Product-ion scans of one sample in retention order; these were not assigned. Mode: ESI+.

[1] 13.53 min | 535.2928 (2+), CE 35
• 361.2996|15
• 379.2969|75
• 380.4233|16
• 517.7762|15
• 526.5879|82
• 527.4141|23
• 623.5089|10
• 691.3915|100
• 692.4272|37
• 694.3762|10
• 822.4918|20
• 823.4715|10
• 828.4434|14
• 923.6646|31

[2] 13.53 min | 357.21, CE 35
• 199.0773|48
• 227.0139|100
• 302.7430|4
• 335.9908|7
• 337.1944|11
• 339.9981|35

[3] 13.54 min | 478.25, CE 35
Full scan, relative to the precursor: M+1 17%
• 270.1151|5
• 288.0621|7
• 359.1768|42
• 460.2799|100

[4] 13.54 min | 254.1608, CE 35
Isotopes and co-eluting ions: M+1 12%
• 194.1256|68
• 195.0757|100
• 212.0697|4
• 220.1220|5
• 237.1197|52

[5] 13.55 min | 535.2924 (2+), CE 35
• 361.3162|11
• 379.3173|74
• 380.2354|9
• 462.4540|9
• 517.7940|10
• 526.6078|73
• 623.5215|10
• 691.4075|100
• 692.4035|24
• 694.4684|12
• 822.4877|24
• 823.5916|10
• 828.5740|13
• 923.5425|19

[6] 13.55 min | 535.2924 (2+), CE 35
• 361.3535|15
• 379.3063|67
• 380.3684|9
• 517.9268|18
• 526.6497|75
• 527.4694|18
• 623.5667|9
• 691.3914|100
• 692.4362|33
• 694.5508|10
• 822.4561|19
• 823.5659|9
• 828.4714|12
• 923.5843|27

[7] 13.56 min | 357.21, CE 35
• 199.1426|45
• 227.0930|100
• 308.1765|7
• 328.8419|5
• 337.4052|26
• 340.0684|27
• 347.8047|5

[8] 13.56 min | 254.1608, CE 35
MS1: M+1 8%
• 194.0861|64
• 195.0465|100
• 212.2122|5
• 220.0410|4
• 237.1147|55

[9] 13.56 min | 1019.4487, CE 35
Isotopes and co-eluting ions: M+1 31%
• 447.2845|68
• 537.3386|6
• 548.2852|8
• 555.3948|13
• 573.3513|17
• 771.4985|7
• 815.4298|6
• 818.3632|5
• 833.5352|100
• 836.4233|28
• 854.4949|21
• 872.4764|27
• 983.5674|33
• 1001.4432|30

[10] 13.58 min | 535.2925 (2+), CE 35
• 361.3514|15
• 379.3091|68
• 380.4119|13
• 517.7548|12
• 526.6821|74
• 527.5329|11
• 691.4163|100
• 692.4263|31
• 694.4657|11
• 822.5928|21
• 823.5117|10
• 828.5069|14
• 923.5840|22
• 924.6362|12

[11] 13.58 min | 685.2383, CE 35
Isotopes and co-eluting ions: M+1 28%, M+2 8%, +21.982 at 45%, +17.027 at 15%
• 342.8676|53
• 492.8765|83
• 504.9171|39
• 513.5266|61
• 524.4248|26
• 535.4042|84
• 587.4600|42
• 588.4247|45
• 589.1469|50
• 640.9857|100
• 654.9201|42
• 666.6579|50
• 668.5243|28
• 675.4014|72

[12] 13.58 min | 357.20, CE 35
• 199.1618|53
• 227.0666|100
• 242.9875|6
• 308.3241|6
• 328.7806|13
• 336.2590|11
• 337.3299|20
• 339.8472|73
• 346.4152|8

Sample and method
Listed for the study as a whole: food metagenome, blank sample
Instrument: LTQ-FT (Thermo Fisher Scientific)
Sample: organism: food metagenome; food: Yogurt
Title: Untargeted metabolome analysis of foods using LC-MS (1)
